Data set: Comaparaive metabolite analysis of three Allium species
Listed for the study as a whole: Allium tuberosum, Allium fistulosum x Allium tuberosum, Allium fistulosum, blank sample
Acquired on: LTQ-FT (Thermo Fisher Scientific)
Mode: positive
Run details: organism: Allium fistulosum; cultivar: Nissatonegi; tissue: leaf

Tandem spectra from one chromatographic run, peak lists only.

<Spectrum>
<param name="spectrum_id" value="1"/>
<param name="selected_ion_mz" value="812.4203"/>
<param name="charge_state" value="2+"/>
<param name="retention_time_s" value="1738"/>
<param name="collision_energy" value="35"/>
<mz>666.7258 680.6317 681.5167 723.2511 736.7615 737.3696 737.9837 788.8849 789.5789 794.3006 802.7125 1067.5052 1165.6747 1166.5952</mz>
<abundance>19.21 76.46 25.73 24.46 55.57 100.00 59.77 28.52 12.35 9.95 15.11 9.57 17.59 22.69</abundance>
</Spectrum>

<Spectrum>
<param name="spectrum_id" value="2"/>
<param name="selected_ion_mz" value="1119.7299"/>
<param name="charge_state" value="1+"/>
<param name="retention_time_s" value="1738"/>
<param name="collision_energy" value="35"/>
<mz>347.3519 487.4050 495.2221 546.7954 631.1414 655.8882 657.0613 737.5862 820.9913 938.9252 959.6113 1066.2737 1075.2212 1097.1511</mz>
<abundance>29.32 20.90 26.27 19.98 20.76 18.54 21.94 19.47 45.87 100.00 18.35 54.64 23.05 81.49</abundance>
</Spectrum>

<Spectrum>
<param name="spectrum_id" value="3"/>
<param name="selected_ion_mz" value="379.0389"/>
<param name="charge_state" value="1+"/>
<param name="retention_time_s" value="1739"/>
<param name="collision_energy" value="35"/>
<mz>309.9749 310.9835</mz>
<abundance>30.62 100.00</abundance>
</Spectrum>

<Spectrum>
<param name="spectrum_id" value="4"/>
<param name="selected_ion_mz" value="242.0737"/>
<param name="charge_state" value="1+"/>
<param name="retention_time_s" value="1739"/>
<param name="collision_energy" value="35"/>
<mz>127.0361 140.0402 168.1093 195.2195 199.2452 200.0033 200.9160 204.0125 206.2238 214.1142 220.7602 222.8354 224.2016 230.1746</mz>
<abundance>9.95 18.90 11.19 12.84 7.99 19.89 90.19 24.10 10.64 35.06 16.75 27.47 100.00 70.17</abundance>
</Spectrum>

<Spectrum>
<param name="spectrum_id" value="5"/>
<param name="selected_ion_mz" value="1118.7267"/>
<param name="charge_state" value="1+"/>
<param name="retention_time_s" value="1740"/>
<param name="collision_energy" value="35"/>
<mz>451.9421 570.3499 631.1785 778.9302 781.0084 833.5151 925.2847 943.0748 956.8557 973.7838 1006.7432 1059.9453 1096.5261 1101.7567</mz>
<abundance>27.83 47.49 26.98 22.62 40.89 55.32 38.94 85.94 29.49 31.57 31.76 40.38 100.00 59.33</abundance>
</Spectrum>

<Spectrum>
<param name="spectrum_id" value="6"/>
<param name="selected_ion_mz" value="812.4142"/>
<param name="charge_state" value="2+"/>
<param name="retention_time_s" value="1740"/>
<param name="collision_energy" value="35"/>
<mz>666.6727 680.2710 681.0704 723.5519 736.6783 737.4544 738.5322 789.0539 794.1116 802.6642 1164.6770 1165.6615 1166.5544 1223.5701</mz>
<abundance>9.92 21.79 46.75 8.96 27.73 100.00 9.06 23.41 10.45 11.02 6.28 11.40 11.48 5.49</abundance>
</Spectrum>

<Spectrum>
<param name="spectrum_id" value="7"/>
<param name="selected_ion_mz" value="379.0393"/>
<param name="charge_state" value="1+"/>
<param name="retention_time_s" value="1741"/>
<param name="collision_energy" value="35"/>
<mz>309.9959 310.9886</mz>
<abundance>30.32 100.00</abundance>
</Spectrum>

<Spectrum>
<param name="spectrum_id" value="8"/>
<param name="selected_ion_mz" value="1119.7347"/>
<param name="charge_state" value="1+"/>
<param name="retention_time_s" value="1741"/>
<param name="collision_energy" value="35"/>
<mz>400.1071 454.0142 474.3468 505.7861 605.8657 611.7721 748.7581 780.8812 943.0011 957.0739 1013.4424 1025.9265 1055.8280 1104.6401</mz>
<abundance>28.86 18.13 38.75 44.65 16.86 17.18 16.66 26.46 15.83 21.19 41.87 21.01 21.88 100.00</abundance>
</Spectrum>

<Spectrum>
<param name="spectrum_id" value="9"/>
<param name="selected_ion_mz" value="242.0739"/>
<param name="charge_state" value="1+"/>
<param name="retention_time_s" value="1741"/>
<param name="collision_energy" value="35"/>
<mz>170.0681 199.0763 200.2016 201.0665 202.0274 204.1414 206.1271 212.2591 213.2486 214.1614 221.1957 223.1298 224.2226 233.1967</mz>
<abundance>18.84 17.24 27.10 40.19 18.48 46.34 13.83 20.87 21.15 26.61 10.98 28.47 100.00 16.44</abundance>
</Spectrum>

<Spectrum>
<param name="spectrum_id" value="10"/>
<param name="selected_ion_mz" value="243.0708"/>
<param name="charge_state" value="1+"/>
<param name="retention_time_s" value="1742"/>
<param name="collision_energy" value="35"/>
<mz>151.1741 158.8295 193.1370 199.0578 202.0229 207.0091 212.2121 215.1749 223.2044 224.0743 225.1367 226.0869 234.8180 236.2004</mz>
<abundance>20.43 15.75 26.46 52.20 35.96 13.56 22.09 50.24 46.26 25.24 100.00 37.30 32.89 28.44</abundance>
</Spectrum>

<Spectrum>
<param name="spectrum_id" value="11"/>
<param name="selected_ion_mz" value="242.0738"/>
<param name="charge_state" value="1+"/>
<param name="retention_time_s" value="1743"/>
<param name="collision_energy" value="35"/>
<mz>138.0242 168.9672 171.1767 184.0994 185.0931 196.1380 198.0324 201.0026 204.1479 206.1404 214.2353 224.1422 227.7537 235.2558</mz>
<abundance>11.40 15.45 8.05 7.32 22.86 13.38 18.79 100.00 36.57 16.98 18.69 36.08 15.08 23.16</abundance>
</Spectrum>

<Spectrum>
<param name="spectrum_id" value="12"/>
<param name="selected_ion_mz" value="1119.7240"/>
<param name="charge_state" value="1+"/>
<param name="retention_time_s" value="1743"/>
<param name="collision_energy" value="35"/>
<mz>468.0245 488.1129 495.2903 503.9193 556.7885 635.1696 780.9394 864.8026 871.4390 943.1938 952.0753 953.0675 1062.5935 1104.3507</mz>
<abundance>21.53 15.16 13.00 13.06 18.12 28.15 14.55 30.96 13.33 21.56 15.27 16.36 20.86 100.00</abundance>
</Spectrum>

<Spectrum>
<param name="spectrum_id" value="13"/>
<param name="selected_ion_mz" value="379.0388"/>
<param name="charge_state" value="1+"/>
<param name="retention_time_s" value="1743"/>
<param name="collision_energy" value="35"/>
<mz>309.9837 310.9711</mz>
<abundance>31.71 100.00</abundance>
</Spectrum>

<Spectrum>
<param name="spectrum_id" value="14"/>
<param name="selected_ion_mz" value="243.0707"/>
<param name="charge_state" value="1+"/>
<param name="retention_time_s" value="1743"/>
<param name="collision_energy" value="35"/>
<mz>88.1062 101.9885 144.1316 187.0590 197.0431 198.0572 199.0438 202.0833 211.1348 215.1687 225.0947 230.9055 233.8156 235.1479</mz>
<abundance>14.53 9.93 8.18 10.10 18.82 7.17 11.00 30.27 9.57 13.56 100.00 10.35 31.05 28.66</abundance>
</Spectrum>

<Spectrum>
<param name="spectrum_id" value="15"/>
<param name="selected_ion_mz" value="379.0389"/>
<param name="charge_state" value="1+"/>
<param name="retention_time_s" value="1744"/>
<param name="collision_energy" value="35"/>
<mz>310.1195 311.0283</mz>
<abundance>41.87 100.00</abundance>
</Spectrum>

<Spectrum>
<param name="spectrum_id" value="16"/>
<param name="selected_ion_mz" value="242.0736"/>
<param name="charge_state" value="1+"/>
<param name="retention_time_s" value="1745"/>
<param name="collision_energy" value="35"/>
<mz>116.0052 150.1962 163.1298 166.1139 168.0151 170.0295 184.9615 198.1033 199.0981 200.0610 200.9397 203.8899 205.9397 214.1345</mz>
<abundance>7.39 9.68 6.84 5.58 9.05 5.72 7.84 14.89 11.90 16.08 100.00 23.03 12.07 17.29</abundance>
</Spectrum>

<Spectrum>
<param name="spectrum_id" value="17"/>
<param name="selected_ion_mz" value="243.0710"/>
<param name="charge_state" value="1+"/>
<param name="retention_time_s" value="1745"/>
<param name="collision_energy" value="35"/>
<mz>88.0645 180.9996 185.9280 187.1250 199.1689 201.8748 204.0436 212.0435 213.8560 214.8966 216.0018 222.0642 225.1628 231.2336</mz>
<abundance>37.01 12.11 33.57 11.57 13.27 100.00 23.41 17.15 13.59 49.37 14.79 15.84 53.76 10.94</abundance>
</Spectrum>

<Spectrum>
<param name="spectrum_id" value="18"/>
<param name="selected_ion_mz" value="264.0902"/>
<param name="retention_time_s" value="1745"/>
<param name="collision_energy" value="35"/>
<mz>180.0622 181.0483 204.1647 205.1857 218.0525 223.0999 235.9111 240.8686 246.2368 247.1880 248.9728 252.0778 255.1046 260.0164</mz>
<abundance>1.49 1.23 3.33 1.22 8.02 7.86 5.69 1.85 13.77 2.69 100.00 1.55 3.50 1.59</abundance>
</Spectrum>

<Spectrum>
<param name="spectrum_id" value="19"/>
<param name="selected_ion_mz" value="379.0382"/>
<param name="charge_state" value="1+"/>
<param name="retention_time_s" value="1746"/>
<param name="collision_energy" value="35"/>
<mz>309.9969 310.9911</mz>
<abundance>33.84 100.00</abundance>
</Spectrum>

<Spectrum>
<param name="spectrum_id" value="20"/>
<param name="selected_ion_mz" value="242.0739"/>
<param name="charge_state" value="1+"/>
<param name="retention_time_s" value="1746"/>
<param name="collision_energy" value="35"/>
<mz>169.0192 196.1383 198.0987 200.9523 204.1425 205.8523 219.1826 221.1614 222.1066 224.2596 225.2110 226.7961 229.2494 234.2342</mz>
<abundance>12.63 11.09 27.76 87.06 59.38 15.33 19.93 78.17 12.74 100.00 13.61 14.70 13.66 18.33</abundance>
</Spectrum>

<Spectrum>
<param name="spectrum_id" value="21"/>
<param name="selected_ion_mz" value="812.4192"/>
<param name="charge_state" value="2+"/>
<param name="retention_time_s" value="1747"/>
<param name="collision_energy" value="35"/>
<mz>667.0164 680.2209 680.9190 681.5571 722.7672 723.6319 736.7538 737.4208 738.0468 789.1005 794.6003 1067.5168 1165.5562 1166.6018</mz>
<abundance>14.18 24.78 42.58 15.20 6.97 13.57 35.96 100.00 33.69 28.81 11.08 7.03 13.21 17.83</abundance>
</Spectrum>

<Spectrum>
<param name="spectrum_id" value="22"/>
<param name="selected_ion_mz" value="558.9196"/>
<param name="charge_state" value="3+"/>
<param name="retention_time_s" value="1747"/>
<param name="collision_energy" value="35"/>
<mz>455.9903 456.6516 462.3383 463.0377 465.7647 471.7582 503.3063 509.3836 537.8641 540.9717 546.6416 547.4050 698.0499 707.0314</mz>
<abundance>3.71 7.12 70.26 7.86 14.11 100.00 18.76 6.79 3.49 3.20 17.30 9.64 3.60 5.21</abundance>
</Spectrum>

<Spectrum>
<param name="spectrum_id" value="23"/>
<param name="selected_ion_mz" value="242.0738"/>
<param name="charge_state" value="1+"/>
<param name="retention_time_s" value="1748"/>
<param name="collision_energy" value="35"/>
<mz>130.0982 151.9543 156.9895 176.1661 185.2399 200.9073 203.9444 206.1076 212.9170 222.9980 224.0845 224.8958 227.0170 230.1521</mz>
<abundance>29.59 15.20 27.88 18.85 16.74 80.27 48.07 50.49 22.19 19.13 100.00 51.27 24.26 35.18</abundance>
</Spectrum>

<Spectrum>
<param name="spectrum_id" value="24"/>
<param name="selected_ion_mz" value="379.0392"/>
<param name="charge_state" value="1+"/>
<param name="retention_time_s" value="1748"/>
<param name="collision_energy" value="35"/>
<mz>309.9663 310.9429</mz>
<abundance>32.06 100.00</abundance>
</Spectrum>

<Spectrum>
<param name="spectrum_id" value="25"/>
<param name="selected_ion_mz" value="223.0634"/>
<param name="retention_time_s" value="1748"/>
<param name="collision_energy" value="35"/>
<mz>207.0250 209.0388</mz>
<abundance>100.00 7.46</abundance>
</Spectrum>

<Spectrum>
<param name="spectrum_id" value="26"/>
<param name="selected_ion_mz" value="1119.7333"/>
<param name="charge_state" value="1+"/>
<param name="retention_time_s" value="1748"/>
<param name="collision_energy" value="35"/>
<mz>487.1423 634.5667 657.0049 847.0442 903.1854 943.3926 987.9708 1101.3490</mz>
<abundance>27.05 30.25 39.62 100.00 17.55 12.94 39.55 33.40</abundance>
</Spectrum>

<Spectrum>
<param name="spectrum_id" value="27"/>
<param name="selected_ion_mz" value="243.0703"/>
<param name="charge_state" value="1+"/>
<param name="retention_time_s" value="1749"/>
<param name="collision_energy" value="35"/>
<mz>153.1374 172.1747 186.8626 191.1799 202.1126 205.0893 211.0774 212.1096 213.0554 215.2285 215.9433 225.0271 235.1574 235.7794</mz>
<abundance>13.12 13.57 29.49 16.42 21.19 24.77 15.66 29.74 37.38 47.75 22.11 100.00 15.25 52.00</abundance>
</Spectrum>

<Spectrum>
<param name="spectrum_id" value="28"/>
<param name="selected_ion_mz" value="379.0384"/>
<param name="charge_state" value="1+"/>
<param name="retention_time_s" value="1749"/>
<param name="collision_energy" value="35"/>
<mz>309.9867 310.9711</mz>
<abundance>33.11 100.00</abundance>
</Spectrum>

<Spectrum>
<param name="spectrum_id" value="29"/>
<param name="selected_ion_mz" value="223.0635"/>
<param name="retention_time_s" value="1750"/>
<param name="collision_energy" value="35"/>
<mz>207.0493 208.9878</mz>
<abundance>100.00 7.40</abundance>
</Spectrum>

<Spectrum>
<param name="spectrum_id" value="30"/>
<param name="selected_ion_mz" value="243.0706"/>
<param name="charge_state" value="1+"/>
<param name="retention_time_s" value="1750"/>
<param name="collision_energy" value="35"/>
<mz>102.0410 146.0113 173.1582 197.1607 199.0244 202.1041 205.0324 211.1397 214.9184 222.1971 225.0802 227.0650 234.1571 235.0753</mz>
<abundance>13.33 10.29 14.28 24.00 13.62 34.50 8.19 8.28 22.33 20.61 100.00 12.51 23.51 19.96</abundance>
</Spectrum>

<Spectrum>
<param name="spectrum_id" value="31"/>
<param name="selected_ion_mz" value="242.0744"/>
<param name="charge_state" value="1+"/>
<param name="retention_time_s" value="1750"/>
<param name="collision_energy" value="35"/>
<mz>123.1602 144.1487 158.1453 177.9582 183.1259 187.2145 200.9525 204.1569 217.0522 219.0988 223.2172 224.1861 225.1790 232.9890</mz>
<abundance>11.21 18.02 14.01 12.93 33.67 11.44 96.58 46.53 11.50 14.75 12.54 100.00 52.05 24.33</abundance>
</Spectrum>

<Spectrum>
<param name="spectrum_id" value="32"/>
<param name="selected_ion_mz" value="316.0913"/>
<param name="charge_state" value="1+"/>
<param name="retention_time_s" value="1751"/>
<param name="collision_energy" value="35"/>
<mz>171.1376 261.1027 270.1329 272.1273 273.2057 274.9761 279.8348 288.3273 296.7423 297.7750 300.0801 303.9882 308.1742 309.0710</mz>
<abundance>17.61 43.75 43.29 16.99 28.93 44.17 37.40 19.07 13.29 100.00 13.40 16.87 15.21 13.22</abundance>
</Spectrum>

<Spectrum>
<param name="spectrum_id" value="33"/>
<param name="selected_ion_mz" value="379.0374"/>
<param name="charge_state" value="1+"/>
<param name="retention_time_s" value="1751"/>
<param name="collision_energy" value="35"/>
<mz>310.0067 310.9956</mz>
<abundance>29.39 100.00</abundance>
</Spectrum>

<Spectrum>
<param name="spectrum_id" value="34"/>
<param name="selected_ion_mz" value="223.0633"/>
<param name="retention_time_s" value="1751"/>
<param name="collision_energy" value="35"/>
<mz>207.0406 208.9825</mz>
<abundance>100.00 7.95</abundance>
</Spectrum>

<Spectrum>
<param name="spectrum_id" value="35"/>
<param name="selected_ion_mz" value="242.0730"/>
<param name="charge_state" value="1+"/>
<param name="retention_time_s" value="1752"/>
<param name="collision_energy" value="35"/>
<mz>155.1013 157.0896 185.2063 198.1009 200.9087 203.9051 206.0724 213.9207 219.0671 223.1677 224.2282 226.1812 233.2532 239.8974</mz>
<abundance>15.05 22.36 41.70 46.26 100.00 63.62 55.86 44.17 17.66 34.62 77.39 15.36 34.69 14.61</abundance>
</Spectrum>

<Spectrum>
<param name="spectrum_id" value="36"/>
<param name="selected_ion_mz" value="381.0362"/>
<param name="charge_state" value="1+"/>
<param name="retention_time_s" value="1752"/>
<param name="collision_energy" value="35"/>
<mz>311.9900 312.9599 336.7813 340.1353 357.7906 363.3035</mz>
<abundance>39.26 100.00 1.54 4.15 1.02 1.17</abundance>
</Spectrum>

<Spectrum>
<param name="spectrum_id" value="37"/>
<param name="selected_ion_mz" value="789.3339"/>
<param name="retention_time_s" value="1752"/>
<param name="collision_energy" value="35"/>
<mz>592.3768 606.2914 631.1799 632.2430 634.3209 635.3372 636.3544 667.1859 668.2184 721.0470 739.2203 753.1556 757.2606 771.2161</mz>
<abundance>3.09 3.85 2.66 3.00 4.73 25.22 27.27 86.62 100.00 2.98 5.11 19.91 52.78 5.50</abundance>
</Spectrum>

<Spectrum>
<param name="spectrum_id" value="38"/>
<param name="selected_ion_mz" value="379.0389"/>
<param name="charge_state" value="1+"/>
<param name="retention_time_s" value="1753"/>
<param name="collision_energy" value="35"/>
<mz>309.9250 310.9554</mz>
<abundance>31.62 100.00</abundance>
</Spectrum>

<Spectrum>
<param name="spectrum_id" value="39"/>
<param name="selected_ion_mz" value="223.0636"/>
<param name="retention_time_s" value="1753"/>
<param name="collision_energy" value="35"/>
<mz>207.0365 208.9492</mz>
<abundance>100.00 6.70</abundance>
</Spectrum>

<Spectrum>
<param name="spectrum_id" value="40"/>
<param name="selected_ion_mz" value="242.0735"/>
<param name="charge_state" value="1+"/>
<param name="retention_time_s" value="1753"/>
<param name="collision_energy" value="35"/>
<mz>167.8350 176.1534 182.1423 197.9125 200.9163 204.0538 205.9668 212.8671 213.9234 223.2066 224.1697 225.1475 233.1207 236.2789</mz>
<abundance>11.66 32.57 22.20 26.00 100.00 34.64 25.81 17.37 26.12 21.84 74.95 19.52 17.19 13.95</abundance>
</Spectrum>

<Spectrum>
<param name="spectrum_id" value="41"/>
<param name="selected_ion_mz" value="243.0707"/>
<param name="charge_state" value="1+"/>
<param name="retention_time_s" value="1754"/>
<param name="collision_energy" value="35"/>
<mz>172.8100 197.2353 199.0358 201.8781 205.0291 215.1038 218.2010 221.1902 225.1384 227.1665 228.0084 228.8500 234.1051 235.0130</mz>
<abundance>13.20 10.09 20.36 58.64 8.86 12.82 8.01 18.75 100.00 14.79 14.89 12.40 9.03 13.68</abundance>
</Spectrum>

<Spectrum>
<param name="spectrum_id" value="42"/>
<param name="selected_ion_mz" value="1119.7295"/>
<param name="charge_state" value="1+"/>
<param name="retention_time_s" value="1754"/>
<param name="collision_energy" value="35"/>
<mz>787.8149 809.0533 878.5627 919.2743 973.4126 987.7783 1015.2869 1036.6550 1072.9336 1091.1479 1098.3464 1103.2947 1104.3562</mz>
<abundance>3.07 15.32 19.78 6.01 9.64 50.05 20.21 3.13 58.35 4.54 43.16 4.05 100.00</abundance>
</Spectrum>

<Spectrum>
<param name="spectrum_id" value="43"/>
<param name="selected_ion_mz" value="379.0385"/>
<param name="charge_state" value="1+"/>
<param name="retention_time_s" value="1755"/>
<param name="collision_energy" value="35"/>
<mz>309.9300 310.9706</mz>
<abundance>34.77 100.00</abundance>
</Spectrum>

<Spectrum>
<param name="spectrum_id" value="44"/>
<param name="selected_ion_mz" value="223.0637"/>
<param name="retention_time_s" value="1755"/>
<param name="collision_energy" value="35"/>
<mz>207.0943 209.0063</mz>
<abundance>100.00 7.24</abundance>
</Spectrum>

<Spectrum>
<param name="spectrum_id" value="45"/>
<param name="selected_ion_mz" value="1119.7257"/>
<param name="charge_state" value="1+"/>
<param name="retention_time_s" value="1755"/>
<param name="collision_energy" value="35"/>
<mz>673.4840 795.3082 811.2646 820.5668 891.1989 1008.4451 1031.0306</mz>
<abundance>87.65 26.93 79.95 100.00 41.34 18.84 41.47</abundance>
</Spectrum>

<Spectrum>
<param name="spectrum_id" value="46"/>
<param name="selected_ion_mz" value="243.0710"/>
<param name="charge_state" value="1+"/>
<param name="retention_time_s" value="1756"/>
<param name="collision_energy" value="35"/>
<mz>88.0927 159.1091 183.0692 193.1476 197.0457 198.8591 202.0760 210.8145 213.1392 221.8787 225.1949 226.2686 228.9512 235.1337</mz>
<abundance>36.28 27.17 24.49 22.11 46.78 69.92 33.42 24.62 45.73 29.32 100.00 28.10 55.52 88.13</abundance>
</Spectrum>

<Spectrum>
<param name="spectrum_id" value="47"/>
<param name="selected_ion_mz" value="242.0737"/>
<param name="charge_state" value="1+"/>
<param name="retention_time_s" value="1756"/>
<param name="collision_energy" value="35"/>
<mz>71.0721 134.9308 150.1455 153.9660 156.9965 185.2098 186.1457 188.1430 198.1224 206.0448 207.1196 224.2688 225.2195 233.0397</mz>
<abundance>22.42 23.47 29.93 35.21 29.08 42.75 31.96 21.09 31.45 85.64 47.24 100.00 70.56 64.36</abundance>
</Spectrum>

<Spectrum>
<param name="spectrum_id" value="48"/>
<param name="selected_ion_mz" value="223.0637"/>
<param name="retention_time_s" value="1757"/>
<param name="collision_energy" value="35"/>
<mz>207.0566 209.0671</mz>
<abundance>100.00 7.62</abundance>
</Spectrum>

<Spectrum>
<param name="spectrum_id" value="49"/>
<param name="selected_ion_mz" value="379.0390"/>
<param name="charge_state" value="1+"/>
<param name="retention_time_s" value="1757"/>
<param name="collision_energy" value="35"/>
<mz>309.9639 310.9844</mz>
<abundance>32.62 100.00</abundance>
</Spectrum>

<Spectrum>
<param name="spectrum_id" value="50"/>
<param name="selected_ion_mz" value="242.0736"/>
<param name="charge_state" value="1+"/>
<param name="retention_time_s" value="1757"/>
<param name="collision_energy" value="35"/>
<mz>105.1336 149.1375 158.0030 186.0198 196.1355 197.2395 200.9243 203.9595 205.9483 214.1572 214.9014 218.9306 224.2829 227.2796</mz>
<abundance>5.01 5.77 8.25 5.37 13.78 4.10 100.00 25.56 11.32 11.16 8.49 11.94 38.40 8.72</abundance>
</Spectrum>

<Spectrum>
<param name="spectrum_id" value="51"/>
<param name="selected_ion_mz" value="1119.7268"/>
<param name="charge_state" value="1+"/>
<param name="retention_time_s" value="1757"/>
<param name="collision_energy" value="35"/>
<mz>324.1823 503.4819 923.1694 988.7920 1025.5056 1044.6423</mz>
<abundance>18.47 93.36 9.42 43.31 35.60 100.00</abundance>
</Spectrum>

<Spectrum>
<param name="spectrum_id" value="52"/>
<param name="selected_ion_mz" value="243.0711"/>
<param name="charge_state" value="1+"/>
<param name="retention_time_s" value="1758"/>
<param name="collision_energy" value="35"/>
<mz>157.9798 174.9285 185.1843 197.1526 199.1028 202.0454 219.9311 221.2755 222.1887 225.0849 226.9896 228.7397 233.8418 234.8408</mz>
<abundance>10.41 13.32 9.83 20.41 74.02 9.59 11.71 9.17 25.32 100.00 12.35 13.02 11.87 21.62</abundance>
</Spectrum>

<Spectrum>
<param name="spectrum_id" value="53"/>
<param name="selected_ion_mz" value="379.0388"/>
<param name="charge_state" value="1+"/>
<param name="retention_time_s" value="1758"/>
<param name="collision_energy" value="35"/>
<mz>309.9605 310.9544</mz>
<abundance>32.01 100.00</abundance>
</Spectrum>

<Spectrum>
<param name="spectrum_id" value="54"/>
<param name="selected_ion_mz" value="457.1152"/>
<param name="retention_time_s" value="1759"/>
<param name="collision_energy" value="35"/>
<mz>175.0457 216.9736 219.0760 231.0721 243.1011 260.9157 277.0248 290.9458 320.8780 366.9606 371.1292 396.9611 412.2625 413.0693</mz>
<abundance>9.16 8.65 4.24 7.95 15.92 58.30 5.49 8.06 100.00 14.92 6.45 38.16 10.38 53.37</abundance>
</Spectrum>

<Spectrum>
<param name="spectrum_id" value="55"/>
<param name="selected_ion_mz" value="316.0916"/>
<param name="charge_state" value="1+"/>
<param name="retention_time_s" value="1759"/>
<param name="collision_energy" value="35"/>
<mz>219.0833 230.0117 232.2792 255.2256 261.1187 262.9045 269.9539 273.2259 274.1877 275.0769 279.0544 280.2040 287.9178 298.3723</mz>
<abundance>19.95 19.36 22.95 29.52 87.06 32.10 36.60 87.65 46.19 74.27 34.94 18.43 27.95 100.00</abundance>
</Spectrum>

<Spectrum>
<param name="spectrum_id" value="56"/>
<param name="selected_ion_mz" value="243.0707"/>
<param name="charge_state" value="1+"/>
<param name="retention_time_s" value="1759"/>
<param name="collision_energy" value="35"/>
<mz>88.0317 102.1010 172.9617 196.9340 199.0156 201.1478 201.9959 208.7584 210.1720 211.1829 213.9035 221.1044 225.0582 235.0922</mz>
<abundance>4.34 4.85 4.51 4.46 100.00 5.65 15.77 4.14 5.33 6.90 14.93 9.70 40.65 3.62</abundance>
</Spectrum>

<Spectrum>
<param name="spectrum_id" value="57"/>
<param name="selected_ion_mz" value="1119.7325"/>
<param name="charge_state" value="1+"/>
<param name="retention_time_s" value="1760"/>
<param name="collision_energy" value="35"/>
<mz>395.2604 608.2267 665.3163 713.9496 721.2450 799.3652 915.4309 938.6605 1027.2683 1058.8821 1083.7650 1090.6458</mz>
<abundance>24.85 28.69 10.22 31.98 35.16 57.18 14.86 98.73 100.00 47.49 6.75 25.22</abundance>
</Spectrum>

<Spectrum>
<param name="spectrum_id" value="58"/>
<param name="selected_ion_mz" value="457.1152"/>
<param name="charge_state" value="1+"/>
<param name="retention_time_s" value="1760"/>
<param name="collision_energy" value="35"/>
<mz>175.0667 217.0425 218.8901 230.9671 243.0408 260.8697 277.0672 290.9482 320.9288 366.9750 371.0477 396.9408 412.0857 413.0471</mz>
<abundance>8.50 8.34 4.14 6.06 11.00 58.59 5.51 5.69 100.00 13.53 6.25 34.11 11.00 49.71</abundance>
</Spectrum>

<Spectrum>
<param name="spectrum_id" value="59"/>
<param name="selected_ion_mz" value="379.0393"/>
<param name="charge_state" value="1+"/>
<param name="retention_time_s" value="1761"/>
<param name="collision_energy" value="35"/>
<mz>309.9929 311.0186</mz>
<abundance>33.50 100.00</abundance>
</Spectrum>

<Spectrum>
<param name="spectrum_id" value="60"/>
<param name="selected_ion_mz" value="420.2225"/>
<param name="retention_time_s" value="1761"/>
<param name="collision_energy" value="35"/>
<mz>137.1641 230.9657 249.0677 283.9273 365.1510 374.0139 396.2025 397.2147 398.1662 404.0656 407.2203 408.2461 409.0820 411.1290</mz>
<abundance>30.52 14.59 27.20 64.45 13.54 38.82 100.00 21.56 12.35 33.94 51.81 91.06 9.77 58.59</abundance>
</Spectrum>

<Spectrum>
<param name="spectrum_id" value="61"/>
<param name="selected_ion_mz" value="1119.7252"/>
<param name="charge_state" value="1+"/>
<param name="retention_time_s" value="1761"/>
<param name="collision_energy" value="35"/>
<mz>385.0928 823.2430 918.3284 980.7844 1073.1575 1075.2556 1076.7275 1105.1899</mz>
<abundance>68.46 64.60 60.21 72.31 81.20 100.00 44.78 67.82</abundance>
</Spectrum>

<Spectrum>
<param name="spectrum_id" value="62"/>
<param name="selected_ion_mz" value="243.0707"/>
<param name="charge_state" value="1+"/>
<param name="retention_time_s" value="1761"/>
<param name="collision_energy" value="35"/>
<mz>97.1348 133.1698 171.2047 182.9872 197.0885 198.8909 202.0589 210.9884 221.2420 222.0993 225.0576 227.1122 235.2607 236.0479</mz>
<abundance>5.34 4.79 5.35 3.86 6.40 100.00 12.12 2.80 5.96 14.39 44.53 3.84 21.90 3.64</abundance>
</Spectrum>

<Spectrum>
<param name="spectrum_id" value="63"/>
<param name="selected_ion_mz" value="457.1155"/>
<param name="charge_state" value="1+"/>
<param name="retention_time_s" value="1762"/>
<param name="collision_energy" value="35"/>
<mz>174.9646 216.9720 218.9845 231.0346 242.9220 260.9536 277.0517 290.8804 302.9806 320.8164 366.9757 371.0670 396.9576 412.9942</mz>
<abundance>8.15 8.14 4.13 7.43 15.16 59.42 4.10 4.84 3.15 100.00 11.78 7.37 30.91 56.30</abundance>
</Spectrum>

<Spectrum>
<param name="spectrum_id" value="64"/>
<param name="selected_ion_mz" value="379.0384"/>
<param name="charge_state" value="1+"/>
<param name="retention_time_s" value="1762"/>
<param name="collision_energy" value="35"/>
<mz>309.9679 310.9576</mz>
<abundance>33.40 100.00</abundance>
</Spectrum>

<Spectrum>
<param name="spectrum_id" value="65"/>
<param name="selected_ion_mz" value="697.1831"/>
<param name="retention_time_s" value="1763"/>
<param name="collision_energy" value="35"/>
<mz>287.2544 362.1719 379.1650 396.7560 449.2365 540.5274 607.2802 628.7288 637.1760 651.2897 665.2093 678.3808 679.3795 683.0306</mz>
<abundance>28.52 34.50 28.44 43.75 29.74 43.46 34.94 52.29 32.10 47.02 56.88 84.28 64.79 100.00</abundance>
</Spectrum>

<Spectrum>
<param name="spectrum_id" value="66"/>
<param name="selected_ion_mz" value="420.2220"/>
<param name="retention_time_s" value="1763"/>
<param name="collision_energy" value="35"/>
<mz>230.9018 248.9891 284.0490 288.2364 364.8922 374.0986 382.4646 396.2176 397.2002 398.1838 406.8213 407.6924 408.3235 411.0182</mz>
<abundance>10.63 21.02 100.00 28.78 21.47 29.30 30.98 73.97 16.98 16.36 18.91 55.08 57.47 23.07</abundance>
</Spectrum>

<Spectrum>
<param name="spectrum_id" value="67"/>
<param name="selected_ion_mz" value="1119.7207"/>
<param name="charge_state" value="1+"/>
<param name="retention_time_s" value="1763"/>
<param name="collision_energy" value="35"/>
<mz>558.8507 563.5625 897.3344 930.7612 1041.1289</mz>
<abundance>61.08 28.54 22.97 100.00 70.07</abundance>
</Spectrum>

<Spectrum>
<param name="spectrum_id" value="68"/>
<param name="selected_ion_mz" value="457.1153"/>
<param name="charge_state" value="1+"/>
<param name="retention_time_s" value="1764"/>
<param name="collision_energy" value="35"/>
<mz>175.0813 217.0962 219.0510 230.9711 242.9738 260.8411 277.0295 290.7051 320.8598 367.0212 371.1213 396.9410 412.2050 413.0645</mz>
<abundance>7.93 5.85 4.32 7.03 14.17 59.67 4.56 5.08 100.00 12.46 7.57 36.52 10.98 52.20</abundance>
</Spectrum>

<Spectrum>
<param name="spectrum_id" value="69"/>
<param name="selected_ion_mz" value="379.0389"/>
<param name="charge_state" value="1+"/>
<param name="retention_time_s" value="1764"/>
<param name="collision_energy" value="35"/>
<mz>310.1131 311.0323</mz>
<abundance>39.04 100.00</abundance>
</Spectrum>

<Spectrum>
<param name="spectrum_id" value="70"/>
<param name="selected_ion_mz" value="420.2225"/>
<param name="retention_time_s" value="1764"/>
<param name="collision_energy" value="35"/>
<mz>137.1143 241.2120 248.7546 255.2554 283.9484 288.2458 364.9352 373.9875 396.1448 397.4350 402.1394 407.0806 408.2895 410.9499</mz>
<abundance>16.17 9.97 10.87 10.41 28.42 17.10 17.63 26.05 78.52 27.69 8.85 34.96 100.00 41.80</abundance>
</Spectrum>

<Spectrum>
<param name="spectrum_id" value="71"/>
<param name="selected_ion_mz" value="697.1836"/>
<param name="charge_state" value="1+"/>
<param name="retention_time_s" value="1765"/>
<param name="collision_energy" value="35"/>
<mz>448.8886 492.5135 549.3849 558.2668 559.0479 560.8876 568.0777 605.2567 623.0087 651.1078 665.1802 678.9598 680.9936 693.5754</mz>
<abundance>20.25 14.79 22.24 33.47 15.09 19.87 15.77 26.90 17.53 30.20 13.49 100.00 40.75 22.38</abundance>
</Spectrum>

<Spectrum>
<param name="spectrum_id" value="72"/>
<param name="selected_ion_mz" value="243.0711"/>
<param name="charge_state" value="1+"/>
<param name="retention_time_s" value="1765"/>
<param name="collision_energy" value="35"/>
<mz>102.1295 130.9544 163.9785 170.1860 185.0533 198.9818 201.2412 201.9106 214.1785 215.0403 221.8786 224.2730 225.1571 227.1058</mz>
<abundance>6.34 4.16 3.15 4.79 3.26 100.00 12.61 10.85 5.69 3.89 5.85 6.39 17.54 5.36</abundance>
</Spectrum>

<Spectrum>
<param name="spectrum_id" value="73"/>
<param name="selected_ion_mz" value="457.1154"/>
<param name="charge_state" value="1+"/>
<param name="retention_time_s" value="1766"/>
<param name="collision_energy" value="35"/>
<mz>175.0821 217.0370 219.0212 230.9096 242.9171 260.8115 277.0635 290.8481 320.8588 366.9043 371.1563 396.9821 412.1999 413.0555</mz>
<abundance>6.78 6.29 4.19 6.09 12.99 59.67 4.32 5.38 100.00 11.47 7.45 31.81 10.05 44.24</abundance>
</Spectrum>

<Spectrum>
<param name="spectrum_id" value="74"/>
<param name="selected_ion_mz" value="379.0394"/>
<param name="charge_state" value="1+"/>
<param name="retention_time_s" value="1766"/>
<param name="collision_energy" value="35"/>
<mz>309.9722 310.9693</mz>
<abundance>30.93 100.00</abundance>
</Spectrum>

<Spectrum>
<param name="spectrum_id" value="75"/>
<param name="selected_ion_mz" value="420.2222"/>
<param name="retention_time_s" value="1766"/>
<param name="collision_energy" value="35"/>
<mz>283.8007 364.7550 367.6703 368.3746 374.0936 379.1826 392.0127 396.2031 397.2538 398.0671 403.8589 407.1650 408.1631 411.0512</mz>
<abundance>19.20 15.30 7.53 6.53 29.17 7.17 12.35 64.45 17.74 14.23 12.67 32.52 100.00 29.32</abundance>
</Spectrum>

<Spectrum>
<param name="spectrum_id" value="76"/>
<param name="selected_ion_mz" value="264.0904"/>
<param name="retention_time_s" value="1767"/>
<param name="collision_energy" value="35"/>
<mz>180.1585 181.1145 190.2383 204.1790 217.9933 222.8212 235.9158 246.2040 247.1333 249.0729 249.9652 251.0959 259.9063</mz>
<abundance>1.68 1.42 1.04 2.94 7.77 1.95 5.75 8.89 2.48 100.00 1.81 2.95 2.56</abundance>
</Spectrum>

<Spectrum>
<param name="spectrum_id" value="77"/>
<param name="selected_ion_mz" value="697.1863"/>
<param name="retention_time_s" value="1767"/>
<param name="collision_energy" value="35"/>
<mz>419.0209 500.8998 547.3458 558.6058 559.2327 584.1047 636.1221 650.6843 656.4531 666.2811 674.8598 678.5446 679.3575 694.6390</mz>
<abundance>32.71 49.15 30.03 72.22 31.05 46.19 46.61 45.73 42.63 36.40 32.91 51.86 100.00 37.67</abundance>
</Spectrum>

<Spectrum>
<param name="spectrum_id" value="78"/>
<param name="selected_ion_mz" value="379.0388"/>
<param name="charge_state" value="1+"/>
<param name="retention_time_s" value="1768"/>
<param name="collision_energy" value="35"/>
<mz>310.0136 311.0376</mz>
<abundance>30.35 100.00</abundance>
</Spectrum>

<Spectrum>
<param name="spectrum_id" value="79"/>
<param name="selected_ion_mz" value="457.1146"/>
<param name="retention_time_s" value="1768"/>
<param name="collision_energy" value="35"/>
<mz>174.9990 216.9300 230.9240 243.0535 260.7977 276.8918 320.9034 367.0563 371.0999 396.3720 397.1237 410.9127 412.9261 440.9835</mz>
<abundance>9.30 5.77 7.22 11.76 52.39 4.60 100.00 12.94 9.16 4.16 26.46 8.31 58.01 5.32</abundance>
</Spectrum>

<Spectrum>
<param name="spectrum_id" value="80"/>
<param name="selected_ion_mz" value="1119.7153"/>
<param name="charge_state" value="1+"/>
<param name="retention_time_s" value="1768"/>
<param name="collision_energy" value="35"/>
<mz>403.3281 720.1747 730.1924 810.3086 845.2859 985.5380 1020.2324 1026.6904 1079.8677 1100.5588</mz>
<abundance>16.78 11.24 49.71 43.60 26.98 37.96 14.34 100.00 70.02 93.75</abundance>
</Spectrum>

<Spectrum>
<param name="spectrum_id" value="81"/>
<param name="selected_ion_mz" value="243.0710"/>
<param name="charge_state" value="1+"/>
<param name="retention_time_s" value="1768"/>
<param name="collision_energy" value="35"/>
<mz>132.9653 171.1204 183.1117 196.2379 197.1270 199.0771 199.9808 201.1389 202.1248 213.1650 214.9567 225.1107 235.0613 235.7497</mz>
<abundance>9.60 19.81 7.32 9.89 7.43 94.34 6.96 17.87 41.06 7.46 13.07 100.00 35.35 25.24</abundance>
</Spectrum>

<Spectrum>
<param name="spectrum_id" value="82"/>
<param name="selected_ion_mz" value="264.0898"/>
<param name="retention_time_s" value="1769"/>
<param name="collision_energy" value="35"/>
<mz>179.0198 179.9957 217.9486 223.1250 235.8058 236.8839 245.2449 246.2772 247.9402 249.0173 251.1022 259.9858</mz>
<abundance>1.78 3.65 2.81 1.51 8.35 1.32 2.20 3.95 1.55 100.00 2.01 1.44</abundance>
</Spectrum>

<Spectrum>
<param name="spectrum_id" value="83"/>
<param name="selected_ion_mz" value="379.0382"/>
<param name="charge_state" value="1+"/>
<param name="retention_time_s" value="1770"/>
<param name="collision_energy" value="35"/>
<mz>309.9972 310.9735</mz>
<abundance>35.03 100.00</abundance>
</Spectrum>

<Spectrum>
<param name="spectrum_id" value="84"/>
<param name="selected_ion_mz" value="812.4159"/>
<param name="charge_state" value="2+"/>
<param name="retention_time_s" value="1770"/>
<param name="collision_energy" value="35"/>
<mz>666.7028 680.2537 680.9985 723.6250 736.8593 737.4813 738.0966 789.1088 793.9503 794.6683 1067.4733 1165.5330 1166.5432 1223.6423</mz>
<abundance>17.31 30.79 76.07 16.48 76.12 100.00 52.05 35.86 9.99 10.88 9.71 14.88 22.05 10.80</abundance>
</Spectrum>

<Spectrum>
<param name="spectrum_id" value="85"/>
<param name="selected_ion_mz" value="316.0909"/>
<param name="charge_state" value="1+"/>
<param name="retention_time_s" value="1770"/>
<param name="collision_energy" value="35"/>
<mz>114.1435 176.9459 252.0737 260.8914 270.2061 271.9479 273.1981 274.1814 275.0190 279.1020 288.1615 298.3463 306.9188 308.9481</mz>
<abundance>3.11 3.37 5.77 12.28 100.00 2.94 12.08 3.08 19.41 3.17 16.26 7.06 3.40 3.77</abundance>
</Spectrum>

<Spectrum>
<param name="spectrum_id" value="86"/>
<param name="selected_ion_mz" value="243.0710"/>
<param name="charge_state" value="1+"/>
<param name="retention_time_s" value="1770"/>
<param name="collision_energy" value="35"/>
<mz>108.0507 115.9772 159.1347 183.1868 199.0609 200.1992 201.1902 202.0473 212.0461 221.7576 225.0767 226.1224 234.2105 234.9937</mz>
<abundance>12.68 19.21 15.61 11.82 93.75 16.13 30.62 83.74 15.09 26.42 100.00 35.03 26.03 32.45</abundance>
</Spectrum>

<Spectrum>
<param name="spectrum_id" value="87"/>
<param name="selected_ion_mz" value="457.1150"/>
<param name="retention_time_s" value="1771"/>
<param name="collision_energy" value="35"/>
<mz>174.9102 217.0066 231.0069 243.0448 260.9435 320.3691 321.0275 366.9771 371.0447 396.9819 410.8712 413.1029 441.1219 441.9503</mz>
<abundance>9.45 9.54 11.73 14.69 79.98 10.50 100.00 11.41 9.12 39.16 19.45 68.02 17.98 9.83</abundance>
</Spectrum>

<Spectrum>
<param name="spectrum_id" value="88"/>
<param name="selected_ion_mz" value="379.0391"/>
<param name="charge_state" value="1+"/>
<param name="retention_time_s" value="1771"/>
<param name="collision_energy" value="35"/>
<mz>310.0142 310.9842</mz>
<abundance>33.13 100.00</abundance>
</Spectrum>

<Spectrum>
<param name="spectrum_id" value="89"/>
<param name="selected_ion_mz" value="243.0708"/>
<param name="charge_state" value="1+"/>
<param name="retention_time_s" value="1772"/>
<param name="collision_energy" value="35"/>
<mz>179.0235 185.1802 187.0763 196.9453 198.9485 199.9094 201.0605 202.0752 207.1374 215.2056 223.1738 224.2745 225.2635 233.9327</mz>
<abundance>12.54 15.04 9.91 15.58 100.00 36.60 14.48 29.91 11.37 31.59 8.67 31.62 77.29 78.81</abundance>
</Spectrum>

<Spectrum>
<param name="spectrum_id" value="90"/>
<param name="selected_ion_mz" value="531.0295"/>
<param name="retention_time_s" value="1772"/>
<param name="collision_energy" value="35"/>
<mz>214.9533 226.9995 316.9467 348.0815 400.8557 440.8958 464.9300 476.9102 485.1199 494.6777 512.2754 512.9361 515.0593 515.9472</mz>
<abundance>11.38 20.43 100.00 4.31 5.01 73.54 9.97 4.66 23.73 4.46 8.20 7.08 9.71 9.53</abundance>
</Spectrum>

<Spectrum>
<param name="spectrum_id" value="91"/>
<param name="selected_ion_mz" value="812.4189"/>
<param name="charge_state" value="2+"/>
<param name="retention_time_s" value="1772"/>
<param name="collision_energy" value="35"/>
<mz>666.9018 680.6180 681.4877 723.1733 736.8888 737.5777 738.4723 789.0049 794.3615 802.6555 1066.6469 1164.6514 1165.5558 1166.5348</mz>
<abundance>10.26 68.26 15.00 17.11 60.84 100.00 7.43 30.64 9.63 9.80 7.58 7.83 12.79 16.93</abundance>
</Spectrum>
